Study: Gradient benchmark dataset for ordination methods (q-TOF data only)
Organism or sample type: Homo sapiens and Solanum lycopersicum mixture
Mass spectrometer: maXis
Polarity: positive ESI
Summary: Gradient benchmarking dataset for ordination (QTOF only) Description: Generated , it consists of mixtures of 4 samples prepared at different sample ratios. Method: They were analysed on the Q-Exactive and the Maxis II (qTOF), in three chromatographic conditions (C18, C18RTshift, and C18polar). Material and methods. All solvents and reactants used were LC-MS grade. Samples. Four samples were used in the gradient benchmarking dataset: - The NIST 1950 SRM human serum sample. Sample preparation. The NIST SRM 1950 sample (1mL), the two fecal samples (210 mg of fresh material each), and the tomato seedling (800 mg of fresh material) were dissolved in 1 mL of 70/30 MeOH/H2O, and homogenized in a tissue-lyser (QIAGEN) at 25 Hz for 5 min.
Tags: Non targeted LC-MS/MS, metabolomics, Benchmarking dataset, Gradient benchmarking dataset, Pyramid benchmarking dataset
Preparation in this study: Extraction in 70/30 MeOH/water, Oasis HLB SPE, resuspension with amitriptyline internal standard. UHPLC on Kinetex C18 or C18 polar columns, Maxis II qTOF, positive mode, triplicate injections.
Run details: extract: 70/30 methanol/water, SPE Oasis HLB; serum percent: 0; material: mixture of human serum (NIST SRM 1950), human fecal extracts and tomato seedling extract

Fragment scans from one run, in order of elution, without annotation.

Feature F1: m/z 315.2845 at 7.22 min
81.068 20
91.053 13
93.069 31
95.084 100
96.087 20
107.085 39
109.099 60
121.100 59
123.116 18
135.116 28

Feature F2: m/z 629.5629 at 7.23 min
95.085 52
109.099 63
121.100 49
123.116 27
135.115 62
149.131 31
261.256 100
262.262 20
279.267 22
297.279 26

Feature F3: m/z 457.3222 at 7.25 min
98.977 8
115.036 13
145.098 11
149.094 21
155.010 13
165.089 57
215.180 11
271.208 20
295.195 10
455.334 100

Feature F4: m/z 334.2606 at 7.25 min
91.053 38
92.053 9
98.975 7
119.084 11
240.268 100
241.270 20
271.156 4
277.189 4
295.193 14
332.330 60

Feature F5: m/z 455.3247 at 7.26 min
115.035 84
137.060 69
149.083 50
199.145 49
217.161 45
271.202 100
272.212 45
295.194 55
415.321 47
437.315 39

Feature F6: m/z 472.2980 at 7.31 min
134.058 6
153.043 6
160.039 13
178.049 47
179.054 7
196.060 100
197.063 7
316.297 5
372.253 8
472.304 22

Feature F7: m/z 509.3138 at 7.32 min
98.982 28
154.983 5
155.009 100
173.021 12
221.122 5
229.052 7
256.169 5
283.264 5
317.164 5
507.334 5

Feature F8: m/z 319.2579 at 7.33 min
91.053 16
95.048 42
95.087 8
96.052 7
105.068 8
113.058 100
119.084 10
131.083 9
153.090 8
165.091 21

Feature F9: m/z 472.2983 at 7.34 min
134.059 7
153.038 6
160.038 14
178.049 49
196.060 100
197.063 9
220.060 4
238.071 5
372.252 12
472.305 17

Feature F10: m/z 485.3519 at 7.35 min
95.058 1
144.079 2
159.091 2
187.153 1
188.069 5
281.134 1
321.276 31
322.278 12
384.209 1
485.358 100

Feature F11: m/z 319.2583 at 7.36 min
91.053 12
93.068 9
95.047 46
105.069 12
107.084 7
113.058 100
117.068 8
119.085 8
145.100 7
165.090 8

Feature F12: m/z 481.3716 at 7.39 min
132.080 3
144.080 100
145.083 13
156.081 9
165.091 4
174.092 8
186.089 3
203.116 20
204.123 3
350.304 3

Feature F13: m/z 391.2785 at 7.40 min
109.063 8
137.059 100
138.061 10
161.095 3
163.075 10
165.091 28
166.094 4
177.090 48
178.092 6
191.105 19

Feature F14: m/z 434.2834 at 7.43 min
95.084 9
109.100 8
136.038 100
137.042 8
141.127 19
154.049 33
245.226 7
253.252 7
276.159 6
416.278 8

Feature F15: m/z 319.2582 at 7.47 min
91.053 39
95.048 49
105.069 52
113.058 100
121.099 36
131.084 51
133.100 45
145.100 67
147.115 42
159.116 37

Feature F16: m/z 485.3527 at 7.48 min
160.077 1
187.070 1
321.277 41
322.278 12
337.206 2
355.214 5
356.221 1
373.223 1
374.234 1
485.359 100

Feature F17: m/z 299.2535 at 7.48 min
91.054 21
95.084 100
105.070 44
107.084 33
109.099 77
119.084 34
123.116 43
133.100 35
135.118 29
141.127 34

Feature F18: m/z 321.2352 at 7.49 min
91.054 40
95.048 48
105.069 73
113.059 100
121.099 38
131.084 38
133.100 36
135.115 36
145.100 55
321.238 62

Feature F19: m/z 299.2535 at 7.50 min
81.068 36
91.053 27
95.083 83
107.084 48
109.100 100
119.084 28
123.116 70
133.101 45
141.127 76
253.251 25

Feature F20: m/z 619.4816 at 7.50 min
321.239 100
322.243 20
323.246 2
477.990 1
540.006 4
558.017 1

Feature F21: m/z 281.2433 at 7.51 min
91.052 64
93.069 27
95.084 98
105.068 85
107.085 100
109.099 78
121.101 33
123.117 55
133.098 69
147.115 25

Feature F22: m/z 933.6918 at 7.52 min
337.205 8
338.207 1
355.215 30
356.218 5
373.226 7
374.231 1
635.455 100
636.458 37
637.461 8

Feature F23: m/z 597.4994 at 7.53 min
123.116 8
141.126 34
235.240 6
245.225 19
253.252 27
263.237 18
281.245 30
282.251 7
299.257 100
300.260 21

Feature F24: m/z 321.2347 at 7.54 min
91.052 62
93.069 60
95.083 100
105.069 57
107.084 69
109.099 72
119.084 55
121.100 79
135.116 60
321.236 55

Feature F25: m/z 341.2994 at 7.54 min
91.052 40
93.068 61
95.084 95
105.068 50
107.084 58
109.100 65
119.084 40
121.100 100
133.100 55
135.115 80

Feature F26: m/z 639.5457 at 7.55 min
109.100 13
123.115 14
141.126 38
245.226 21
253.252 29
263.236 27
281.247 37
299.257 100
300.261 19
323.294 19

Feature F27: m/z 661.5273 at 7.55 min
321.239 100
322.243 19
323.246 2
355.215 1
363.286 15
364.290 3

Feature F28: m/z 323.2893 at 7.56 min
91.053 39
93.068 58
95.084 100
105.068 52
107.084 54
109.100 76
119.085 51
121.100 85
133.100 44
135.115 59

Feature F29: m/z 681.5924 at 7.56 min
95.084 25
109.100 28
121.100 45
135.115 46
149.131 23
161.132 22
287.272 59
305.283 40
323.294 100
324.297 22

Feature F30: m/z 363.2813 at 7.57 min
93.065 10
98.974 22
109.100 11
162.116 10
166.118 8
169.123 12
172.127 8
190.128 12
321.207 33
363.284 100

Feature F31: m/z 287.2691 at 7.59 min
91.052 78
95.084 69
105.069 95
107.084 68
109.099 76
119.085 94
121.100 100
133.099 77
135.115 88
287.270 71

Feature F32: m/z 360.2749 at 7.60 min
95.083 20
98.973 37
160.117 29
169.125 35
178.130 18
181.126 35
190.129 46
303.201 17
321.211 100
358.369 24

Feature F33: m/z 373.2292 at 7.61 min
95.049 36
113.058 100
121.101 15
125.018 14
133.103 14
161.010 13
193.052 14
270.974 24
291.232 18
353.954 13

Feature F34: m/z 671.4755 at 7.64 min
125.019 4
271.209 1
291.233 1
321.238 17
322.245 3
355.213 2
373.234 100
374.237 17
375.241 3
615.325 1

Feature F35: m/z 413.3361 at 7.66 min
151.076 24
165.086 8
177.058 8
177.090 100
191.104 45
203.106 16
217.122 8
247.086 7
321.214 10
355.217 18

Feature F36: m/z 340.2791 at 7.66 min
95.084 42
109.100 29
119.084 32
121.098 51
133.100 32
142.159 27
154.121 37
280.264 52
298.275 100
340.283 42

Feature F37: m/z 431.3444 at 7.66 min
95.079 7
105.070 7
151.075 100
152.080 18
165.091 16
177.089 36
189.088 7
191.104 17
203.108 24
229.087 7

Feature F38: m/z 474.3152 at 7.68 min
132.043 5
134.060 7
144.056 1
152.034 1
153.043 4
160.038 17
178.049 61
179.053 6
196.060 100
197.064 8

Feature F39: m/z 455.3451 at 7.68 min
107.085 77
121.101 83
133.101 53
135.117 63
173.133 47
178.053 64
189.161 67
201.161 90
235.167 100
301.213 48

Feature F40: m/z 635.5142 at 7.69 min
321.240 100
322.243 20
323.247 4
336.259 3
337.194 5
337.270 35
338.272 6
339.222 4
355.212 11
575.331 5

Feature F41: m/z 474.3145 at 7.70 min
132.043 5
134.059 8
135.030 2
153.041 5
160.038 21
161.041 2
178.049 64
179.052 6
196.060 100
197.063 8

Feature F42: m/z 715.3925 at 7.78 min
127.037 11
243.081 11
247.131 14
307.229 10
333.243 6
377.260 22
465.207 24
466.216 9
491.262 100
492.268 26

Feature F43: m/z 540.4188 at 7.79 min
102.089 11
123.115 21
184.074 8
283.262 50
284.267 13
340.251 3
340.321 100
341.321 25
366.339 5
540.424 17

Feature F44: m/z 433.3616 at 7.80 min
95.083 8
123.078 6
137.060 12
151.075 100
152.076 7
165.086 4
177.089 7
191.104 11
205.128 7
221.121 4

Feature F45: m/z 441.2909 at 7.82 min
91.054 5
95.082 5
98.975 9
107.085 5
109.102 7
131.085 4
165.089 15
187.146 6
189.124 5
441.295 100

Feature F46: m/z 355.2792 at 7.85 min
93.068 47
95.084 100
105.068 62
107.084 78
109.100 83
119.084 44
121.100 61
133.100 58
135.115 51
147.117 42

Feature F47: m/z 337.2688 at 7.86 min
91.053 32
95.083 100
105.068 23
107.085 33
109.099 74
119.083 50
121.100 65
133.100 36
135.116 38
147.117 32

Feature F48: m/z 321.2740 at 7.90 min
91.052 57
93.068 48
95.084 100
105.069 46
107.084 45
109.100 48
113.059 31
119.085 32
121.100 31
133.100 28

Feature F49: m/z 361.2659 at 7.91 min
79.050 4
98.974 20
107.083 4
115.006 4
116.984 5
121.100 8
189.123 8
322.280 5
335.221 4
361.271 100

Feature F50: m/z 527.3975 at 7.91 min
98.973 18
189.121 100
198.127 62
321.277 5
335.226 5
358.262 46
358.765 25
359.267 5
377.236 29
378.237 8

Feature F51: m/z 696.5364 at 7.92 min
189.122 22
198.127 24
358.263 100
358.764 45
359.266 13
359.766 2
360.261 2
361.270 90
362.274 8
377.236 7

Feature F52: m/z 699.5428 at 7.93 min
189.121 9
198.127 10
358.263 32
358.765 18
359.266 6
359.767 1
361.271 100
362.274 22
363.277 3
377.237 3

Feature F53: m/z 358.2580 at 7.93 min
95.084 32
98.973 100
109.099 31
116.984 20
159.112 19
168.114 13
189.121 66
198.126 28
321.283 19
335.225 19

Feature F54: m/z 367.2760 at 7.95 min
95.085 15
98.975 58
109.100 16
131.001 35
134.993 16
149.009 37
189.120 15
191.021 19
337.200 20
367.281 100

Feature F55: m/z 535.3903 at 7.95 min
98.976 38
189.122 100
191.023 20
198.128 84
203.023 22
321.282 32
358.260 33
377.235 85
393.205 28
395.209 29

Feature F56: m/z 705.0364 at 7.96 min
189.122 49
198.126 50
358.262 100
358.764 48
361.270 53
362.275 29
363.280 35
367.280 90
377.236 35
393.207 28

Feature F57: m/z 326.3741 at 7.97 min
91.053 2
92.057 4
96.089 2
109.101 4
122.107 4
161.130 2
184.203 5
186.220 50
187.226 6
326.378 100

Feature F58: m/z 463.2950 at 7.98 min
149.094 8
164.083 16
165.090 100
166.094 22
179.068 26
180.074 7
188.123 8
205.119 23
403.283 28
404.288 10

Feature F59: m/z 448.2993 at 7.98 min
151.074 7
160.037 10
178.049 25
179.055 10
184.948 7
191.101 7
196.059 100
330.242 10
348.258 8
448.304 12

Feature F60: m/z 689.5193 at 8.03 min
184.073 12
335.196 6
335.256 36
336.253 7
337.261 7
365.250 6
377.265 100
378.277 13
622.022 6
687.487 8

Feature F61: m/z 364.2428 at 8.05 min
95.084 5
108.043 21
109.099 9
110.058 10
136.038 100
147.115 4
154.049 6
161.134 4
346.236 24
364.248 30

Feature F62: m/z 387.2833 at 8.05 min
135.079 8
151.074 41
173.090 8
175.110 11
176.086 9
177.090 16
189.129 13
191.105 100
192.109 10
205.121 19

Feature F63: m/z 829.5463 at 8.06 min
123.042 3
172.051 4
184.070 5
277.216 8
426.273 100
427.279 72
428.284 8
574.322 5
827.518 5
829.557 40

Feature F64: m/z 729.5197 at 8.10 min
317.244 3
319.195 3
337.203 4
362.307 3
374.261 3
374.760 3
375.250 56
376.256 13
377.265 100
378.268 12

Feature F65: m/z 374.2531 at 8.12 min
95.084 13
109.098 7
131.000 24
149.011 12
167.022 11
223.047 6
319.194 50
320.198 10
337.205 100
338.207 24

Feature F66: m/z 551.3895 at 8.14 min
131.001 24
149.011 29
167.023 10
197.119 29
263.237 15
319.194 36
337.203 100
337.274 12
338.208 16
374.258 22

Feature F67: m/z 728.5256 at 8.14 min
197.119 16
243.143 6
263.236 5
319.193 7
337.205 17
374.258 67
374.760 30
375.256 16
377.266 100
378.269 9

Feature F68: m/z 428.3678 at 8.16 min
85.027 66
144.099 37
151.075 43
165.093 14
177.089 30
191.104 14
311.292 70
337.205 15
369.300 37
428.370 100

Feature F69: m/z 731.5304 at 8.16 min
197.117 3
337.205 6
337.274 2
374.259 7
375.250 33
376.255 11
377.265 100
378.270 22
379.271 3
403.280 9

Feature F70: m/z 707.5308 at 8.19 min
353.156 2
353.267 25
354.272 6
375.250 100
376.253 22
377.265 31
378.200 1
378.267 7

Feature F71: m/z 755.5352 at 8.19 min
184.075 6
375.249 100
376.253 21
377.266 25
399.251 8
403.281 94
404.285 18
405.288 5
421.298 3
752.488 4

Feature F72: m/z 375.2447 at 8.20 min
98.975 41
117.068 39
119.086 37
125.020 44
131.000 34
136.038 62
149.010 38
157.013 37
335.187 55
337.204 100

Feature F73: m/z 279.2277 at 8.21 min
81.069 17
93.070 33
95.084 100
105.068 19
107.084 22
109.099 63
121.097 13
123.115 18
145.103 14
147.113 14

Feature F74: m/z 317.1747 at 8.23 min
95.084 100
109.098 48
110.970 21
124.117 17
151.003 18
153.024 18
187.112 19
203.059 24
245.109 27
297.213 21

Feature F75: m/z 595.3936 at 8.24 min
165.088 2
279.229 3
297.208 3
317.177 100
318.179 13
319.177 3
335.189 49
336.189 13
339.288 3
358.203 3

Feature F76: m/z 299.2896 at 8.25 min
79.050 5
81.068 20
92.059 6
93.070 11
95.084 100
96.085 7
109.101 55
123.115 17
151.146 6
159.122 5

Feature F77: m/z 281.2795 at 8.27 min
77.036 9
81.067 10
95.084 100
96.085 14
97.099 7
108.087 7
109.101 74
123.113 26
135.114 10
149.027 10

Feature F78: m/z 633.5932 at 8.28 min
95.084 84
97.100 34
109.100 100
111.116 39
123.115 62
137.130 44
263.273 55
264.277 19
281.283 63
299.294 32

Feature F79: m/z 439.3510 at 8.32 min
109.100 27
119.084 24
121.099 25
123.116 23
149.132 27
175.146 24
189.162 63
191.178 41
201.165 33
203.178 100

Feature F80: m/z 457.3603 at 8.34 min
107.086 29
119.085 16
133.101 14
163.146 22
189.163 39
191.177 100
192.181 15
203.179 98
204.182 25
205.193 16

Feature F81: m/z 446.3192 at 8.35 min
93.072 10
123.042 21
136.075 100
147.043 9
149.098 8
151.070 8
165.054 75
165.095 8
182.080 37
443.334 14

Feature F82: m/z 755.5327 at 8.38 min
374.303 38
375.249 100
375.305 8
376.254 23
377.256 2
401.265 6
402.269 3
403.282 53
404.282 15
405.285 2

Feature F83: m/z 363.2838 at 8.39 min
105.068 65
119.085 100
121.100 72
131.085 60
133.101 86
135.116 66
145.100 70
147.115 64
189.164 58
285.258 79

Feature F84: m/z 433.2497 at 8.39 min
81.069 8
95.084 12
123.114 8
135.115 11
151.075 32
152.078 7
153.050 7
373.235 41
374.244 24
433.255 100

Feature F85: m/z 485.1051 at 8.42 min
114.087 10
223.074 5
225.042 6
227.039 6
299.063 8
300.074 4
301.057 8
302.060 5
321.272 8
485.111 100

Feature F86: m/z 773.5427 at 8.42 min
333.240 3
343.259 5
393.260 99
394.264 21
395.260 4
401.267 15
402.268 2
403.281 100
404.285 27
405.288 2

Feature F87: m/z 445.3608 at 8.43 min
137.095 6
149.096 3
165.090 100
166.093 11
177.091 7
189.091 4
191.106 3
203.105 16
217.122 2
231.136 2

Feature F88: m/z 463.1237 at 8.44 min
165.090 58
166.095 17
203.107 63
207.032 19
223.063 44
225.043 100
226.043 16
281.051 32
299.062 96
300.063 23

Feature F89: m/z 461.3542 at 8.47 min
149.097 22
165.088 100
179.069 18
191.068 19
203.105 68
207.031 15
223.063 35
225.042 54
299.058 60
444.369 15

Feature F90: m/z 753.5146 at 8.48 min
125.019 3
293.243 1
374.303 1
375.250 100
376.254 25
377.251 2
401.265 92
402.270 26
403.279 9
404.286 2

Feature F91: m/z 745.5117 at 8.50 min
125.020 3
333.239 3
375.250 100
376.253 22
377.256 3
393.261 89
394.264 21
395.266 3

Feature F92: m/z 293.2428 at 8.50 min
91.055 10
95.048 35
95.087 6
107.052 5
113.036 6
113.058 100
114.063 15
119.082 5
135.115 6
191.110 4

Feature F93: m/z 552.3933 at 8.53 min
104.106 22
121.100 3
159.100 3
165.089 7
184.072 100
185.077 8
349.200 4
369.334 3
534.393 7
552.398 11

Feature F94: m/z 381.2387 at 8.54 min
91.053 41
105.068 48
119.085 69
121.100 81
131.083 100
135.114 49
145.100 77
147.112 49
159.116 60
173.131 52

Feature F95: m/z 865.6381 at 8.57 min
227.103 6
321.277 10
403.282 31
404.279 9
405.288 5
483.341 16
484.351 28
485.359 100
486.362 37
487.368 5

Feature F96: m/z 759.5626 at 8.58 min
184.073 21
375.251 11
376.253 7
378.262 3
379.279 16
380.284 5
401.267 8
403.282 100
404.283 26
405.293 8

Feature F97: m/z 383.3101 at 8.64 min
93.069 45
95.084 79
105.069 33
107.083 67
109.099 62
119.084 52
121.099 100
133.100 55
135.116 78
149.131 38

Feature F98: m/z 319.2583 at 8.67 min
91.053 100
93.068 63
95.047 86
95.083 73
105.067 95
107.084 69
119.084 84
121.099 65
131.085 74
135.116 70

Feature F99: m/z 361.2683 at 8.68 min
91.052 16
93.069 13
95.048 100
95.084 15
105.068 16
107.048 23
107.084 13
117.069 11
119.085 13
121.064 12

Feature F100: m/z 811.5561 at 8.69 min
184.072 1
401.266 21
402.269 5
403.273 1
433.292 100
434.295 24
435.299 3

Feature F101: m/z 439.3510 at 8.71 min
133.100 19
135.116 15
147.114 15
149.132 16
161.132 12
189.163 49
191.178 50
201.164 19
203.179 100
205.194 17

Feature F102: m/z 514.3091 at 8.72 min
134.059 30
160.037 77
178.050 100
196.060 27
238.070 75
256.262 23
354.245 31
372.250 75
412.286 54
514.315 26

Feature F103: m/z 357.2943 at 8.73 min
81.068 18
93.068 13
95.084 100
96.088 14
107.084 23
109.099 53
121.098 20
123.118 10
135.114 19
149.132 15

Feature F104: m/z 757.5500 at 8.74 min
184.074 1
341.247 1
379.281 22
380.285 4
401.265 100
402.269 27
403.277 4

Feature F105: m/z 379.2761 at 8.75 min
91.052 24
93.070 16
95.046 65
113.058 100
121.102 17
133.099 22
135.114 23
136.037 29
147.115 21
379.281 81

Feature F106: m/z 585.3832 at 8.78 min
113.060 63
145.099 35
197.131 33
209.119 100
218.124 65
301.251 67
333.171 39
357.211 30
373.181 38
375.219 87

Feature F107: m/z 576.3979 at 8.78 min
113.058 27
161.029 17
209.120 100
218.125 25
333.209 22
357.208 33
375.219 57
376.219 21
399.218 24
417.234 24

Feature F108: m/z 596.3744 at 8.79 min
113.058 40
183.029 22
301.252 100
302.255 28
319.264 27
333.172 79
334.178 26
335.168 36
373.182 43
435.202 37

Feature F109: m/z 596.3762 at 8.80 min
113.059 54
183.030 24
235.063 23
301.252 100
302.257 24
333.170 90
334.177 33
335.167 33
373.182 47
435.203 40

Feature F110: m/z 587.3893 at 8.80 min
113.059 17
209.119 100
218.124 46
357.210 19
375.221 48
376.221 11
398.258 25
398.757 12
399.220 18
417.230 14

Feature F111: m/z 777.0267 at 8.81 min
125.019 2
209.119 7
218.125 4
398.258 16
398.760 8
399.261 3
401.266 100
402.269 15

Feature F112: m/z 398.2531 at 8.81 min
95.047 34
98.974 41
113.058 83
125.020 31
209.118 43
218.125 19
333.210 59
357.210 59
375.220 100
376.226 20

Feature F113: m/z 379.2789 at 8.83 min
91.053 10
93.068 9
95.047 52
95.084 10
105.068 10
113.058 100
119.084 9
121.100 13
131.084 11
135.116 13

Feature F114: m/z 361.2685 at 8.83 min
91.053 22
93.068 20
95.047 100
95.084 18
105.069 18
107.048 32
117.069 17
119.084 18
121.099 18
145.100 16

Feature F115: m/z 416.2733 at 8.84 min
108.043 15
136.038 100
152.033 52
154.051 17
180.026 15
204.067 17
218.082 16
232.098 13
236.094 15
246.114 13

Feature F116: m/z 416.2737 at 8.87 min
95.084 14
109.099 11
136.038 100
152.034 67
154.050 27
180.029 15
204.065 15
218.081 32
232.098 22
246.114 13

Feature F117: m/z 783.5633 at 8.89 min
125.020 1
184.073 3
401.265 100
402.269 38
403.272 6
405.296 33
406.301 5
407.301 1

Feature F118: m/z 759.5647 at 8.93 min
184.073 4
377.265 100
378.270 26
379.272 3
401.266 6
402.268 5
403.274 2
405.297 81
406.300 20
407.304 2
